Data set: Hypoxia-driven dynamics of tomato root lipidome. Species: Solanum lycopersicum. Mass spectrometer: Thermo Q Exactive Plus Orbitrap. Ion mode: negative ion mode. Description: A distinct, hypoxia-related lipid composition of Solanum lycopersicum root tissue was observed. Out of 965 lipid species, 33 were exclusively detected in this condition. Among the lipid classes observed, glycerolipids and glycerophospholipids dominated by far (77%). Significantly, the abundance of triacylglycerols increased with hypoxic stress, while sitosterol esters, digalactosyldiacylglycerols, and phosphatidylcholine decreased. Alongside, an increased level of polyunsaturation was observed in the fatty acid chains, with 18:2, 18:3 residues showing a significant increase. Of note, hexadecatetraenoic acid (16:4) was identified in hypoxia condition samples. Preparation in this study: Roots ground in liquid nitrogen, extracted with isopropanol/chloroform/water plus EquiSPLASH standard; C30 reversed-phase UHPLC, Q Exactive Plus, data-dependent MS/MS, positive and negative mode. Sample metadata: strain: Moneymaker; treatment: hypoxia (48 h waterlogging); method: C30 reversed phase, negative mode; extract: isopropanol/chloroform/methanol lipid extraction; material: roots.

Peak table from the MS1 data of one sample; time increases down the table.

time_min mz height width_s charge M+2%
23.97 176.9124 2.2e5 6 - -
23.97 112.9802 2.0e5 27 - -
23.97 112.9448 2.0e5 19 - -
23.97 221.8783 1.8e5 21 - -
23.97 200.8581 1.2e5 19 - -
23.97 206.9721 1.1e5 23 - -
23.97 371.2237 1.0e5 30 - -
23.97 336.8559 9.1e4 19 - -
23.97 407.1687 8.9e4 24 - -
23.97 251.8852 8.3e4 19 - -
23.97 290.8656 7.9e4 24 - -
23.97 170.8323 7.2e4 15 - -
23.97 158.8920 7.1e4 10 - -
23.97 552.2022 6.9e4 23 - -
23.97 153.0546 6.4e4 34 - -
23.97 329.9015 6.3e4 21 - -
23.97 197.9624 6.3e4 19 - -
23.97 287.8661 6.1e4 21 - -
23.97 118.9314 5.9e4 24 - -
23.97 199.8503 5.7e4 19 - -
23.97 196.8538 5.0e4 18 - -
23.97 243.8532 5.0e4 15 - -
23.97 112.9907 5.0e4 28 - -
24.00 145.0494 4.6e5 24 - -
24.00 113.0230 2.9e5 18 - -
24.00 162.8923 2.3e5 21 - -
24.00 258.9007 2.2e5 18 - -
24.00 190.8875 1.9e5 23 - -
24.00 224.8798 1.8e5 21 - -
24.00 341.8572 1.6e5 23 - -
24.00 213.9101 1.4e5 23 - -
24.00 131.9144 1.2e5 24 - -
24.00 228.9053 1.1e5 23 - -
24.00 180.9724 1.1e5 21 - -
24.00 210.9159 8.4e4 21 - -
24.00 206.8826 8.0e4 23 - -
24.00 294.9502 7.6e4 18 - -
24.00 271.0160 7.5e4 19 - -
24.00 334.8548 7.0e4 18 - -
24.00 341.2403 7.0e4 28 - -
24.00 319.8726 6.9e4 16 - -
24.00 343.8524 6.7e4 24 - -
24.00 333.8558 6.4e4 19 - -
24.00 330.8568 6.1e4 16 - -
24.00 124.9901 6.0e4 26 - -
24.00 677.5515 5.4e4 5 - -
24.00 257.9084 5.4e4 25 - -
24.00 159.0387 5.3e4 25 - -
24.00 204.8819 5.3e4 13 - -
24.00 322.7977 5.0e4 16 - -
24.00 284.8670 5.0e4 24 - -
24.00 115.9150 5.0e4 23 - -
24.00 115.9593 5.0e4 19 - -
24.03 222.8777 4.4e5 21 - -
24.03 118.9228 3.2e5 21 - -
24.03 219.8781 2.6e5 21 - -
24.03 100.9245 2.4e5 25 - -
24.03 342.8548 2.1e5 21 - -
24.03 218.8774 1.7e5 21 - -
24.03 643.1784 1.4e5 21 - -
24.03 332.8265 9.2e4 18 - -
24.03 118.9351 9.2e4 21 - -
24.03 101.9226 8.0e4 24 - -
24.03 100.9446 7.5e4 21 - -
24.03 209.8492 6.4e4 18 - -
24.03 236.9298 6.3e4 24 - -
24.03 210.8482 5.7e4 19 - -
24.03 139.0058 5.5e4 21 - -
24.03 324.7946 5.3e4 13 - -
24.03 173.8681 5.2e4 18 - -
24.03 206.8501 5.0e4 19 - -
24.06 248.9602 2.8e5 16 - -
24.06 160.8916 1.5e5 21 - -
24.06 160.9173 1.4e5 23 - -
24.06 186.8872 7.5e4 23 - -
24.06 157.8999 6.9e4 22 - -
24.06 340.8595 6.4e4 25 - -
24.06 160.9900 6.1e4 23 - -
24.06 814.6324 5.6e4 8 - -
24.08 822.6441 3.2e5 8 1 -
24.08 288.8649 7.1e4 23 - -
24.08 708.6498 5.7e4 10 - -
24.11 928.7013 2.7e5 9 1 -
24.11 148.9176 1.7e5 568 - -
24.11 868.6337 1.7e5 8 1 -
24.11 239.0595 9.4e4 10 - -
24.11 113.0242 8.4e4 25 - -
24.11 313.0786 7.8e4 6 - -
24.11 165.0399 6.5e4 6 - -
24.14 966.7528 8.8e4 6 1 -
24.20 912.7147 6.4e4 8 1 -
24.26 983.7318 1.6e5 7 1 17
24.27 840.6476 2.4e5 10 - -
24.29 188.1001 7.2e4 838 - -
24.31 145.0494 4.5e5 20 - -
24.31 991.7454 1.3e5 7 1 -
24.33 127.0387 1.1e5 29 - -
24.35 726.6617 3.8e5 6 1 8
24.35 112.9450 1.7e5 13 - -
24.35 794.6489 8.4e4 6 - -
24.35 113.0243 6.3e4 9 - -
24.38 852.6485 3.9e5 8 1 17
24.38 138.0184 3.1e5 64 - -
24.38 384.2626 1.7e5 24 - -
24.38 371.2237 1.2e5 25 1 -
24.38 258.9007 1.0e5 21 - -
24.38 643.1785 7.9e4 12 1 -
24.38 118.9351 6.5e4 24 - -
24.41 145.9224 3.7e5 24 - -
24.41 113.9248 2.4e5 25 - -
24.41 162.8923 1.7e5 24 - -
24.41 682.6355 1.5e5 8 1 -
24.41 156.8937 1.3e5 23 - -
24.41 597.1885 1.1e5 12 - -
24.41 160.9172 1.1e5 21 - -
24.41 131.9143 8.9e4 24 - -
24.41 130.9277 8.1e4 25 - -
24.41 237.0803 7.6e4 311 - -
24.41 170.8322 7.1e4 8 - -
24.41 168.8352 6.2e4 7 - -
24.41 287.8659 5.9e4 18 - -
24.41 288.8648 5.2e4 22 - -
24.44 222.8777 4.6e5 13 - -
24.44 117.9272 4.4e5 24 - -
24.44 220.8769 3.2e5 21 - -
24.44 219.8781 3.1e5 21 - -
24.44 216.8790 3.0e5 21 - -
24.44 342.8549 2.2e5 10 - -
24.44 341.8571 2.1e5 11 - -
24.44 224.8798 1.9e5 11 - -
24.44 189.9203 1.8e5 24 - -
24.44 221.8782 1.8e5 11 - -
24.44 218.8774 1.6e5 15 - -
24.44 190.8875 1.6e5 21 - -
24.44 551.1983 1.6e5 11 1 -
24.44 180.9723 1.6e5 8 - -
24.44 117.9177 1.6e5 24 - -
24.44 100.9245 1.5e5 24 - -
24.44 197.9624 1.4e5 5 - -
24.44 145.9301 1.3e5 24 - -
24.44 188.8870 1.3e5 21 - -
24.44 187.8879 1.3e5 21 - -
24.44 183.8970 1.2e5 8 - -
24.44 159.8928 1.1e5 24 - -
24.44 184.8889 1.1e5 18 - -
24.44 160.8916 1.0e5 24 - -
24.44 186.8872 8.6e4 15 - -
24.44 192.8896 8.2e4 15 - -
24.44 343.8525 7.8e4 8 - -
24.44 290.8656 7.8e4 11 - -
24.44 165.8363 7.4e4 8 - -
24.44 294.9502 7.4e4 5 - -
24.44 173.9252 7.2e4 22 - -
24.44 173.8681 6.9e4 7 - -
24.44 164.8944 6.9e4 23 - -
24.44 163.8392 6.9e4 10 - -
24.44 271.0160 6.8e4 11 - -
24.44 251.8852 6.6e4 10 - -
24.44 332.8264 6.6e4 5 - -
24.44 340.8595 6.6e4 11 - -
24.44 161.8929 6.5e4 24 - -
24.44 193.9307 5.9e4 111 - -
24.44 210.9159 5.8e4 24 - -
24.44 175.8652 5.6e4 7 - -
24.44 129.8780 5.1e4 8 - -
24.44 185.8941 5.1e4 8 - -
24.46 117.9349 4.6e5 13 - -
24.46 226.9780 3.7e5 21 - -
24.46 916.7011 2.2e5 8 1 19
24.46 114.9327 1.9e5 24 - -
24.46 142.9278 1.6e5 24 - -
24.46 189.8881 8.0e4 16 - -
24.46 299.9191 7.0e4 22 - -
24.46 208.8482 5.2e4 18 - -
24.49 116.9195 4.8e5 8 - -
24.49 212.8490 1.1e5 21 - -
24.49 209.8492 8.2e4 18 - -
24.49 180.8586 5.5e4 10 - -
24.49 196.8538 5.2e4 13 - -
24.52 134.8934 2.5e5 21 - -
24.52 136.8904 8.4e4 21 - -
24.52 210.8482 8.4e4 18 - -
24.52 206.8502 7.1e4 18 - -
24.54 383.2592 4.8e5 25 - -
24.54 112.9458 1.6e5 13 - -
24.54 127.0387 1.0e5 10 - -
24.57 118.9228 1.2e5 24 - -
24.57 353.2122 1.2e5 26 - -
24.60 415.2238 2.0e5 24 1 -
24.60 113.0237 1.6e5 8 - -
24.60 768.6723 1.5e5 8 1 -
24.60 885.6828 6.6e4 15 - -
24.63 117.9349 4.5e5 11 - -
24.63 156.9799 3.4e5 25 - -
24.63 133.9223 2.0e5 25 1 -
24.63 112.9801 1.9e5 38 - -
24.63 726.6616 1.9e5 8 1 -
24.63 551.1985 1.8e5 10 - -
24.63 101.9323 1.6e5 24 - -
24.63 597.1885 1.6e5 10 1 -
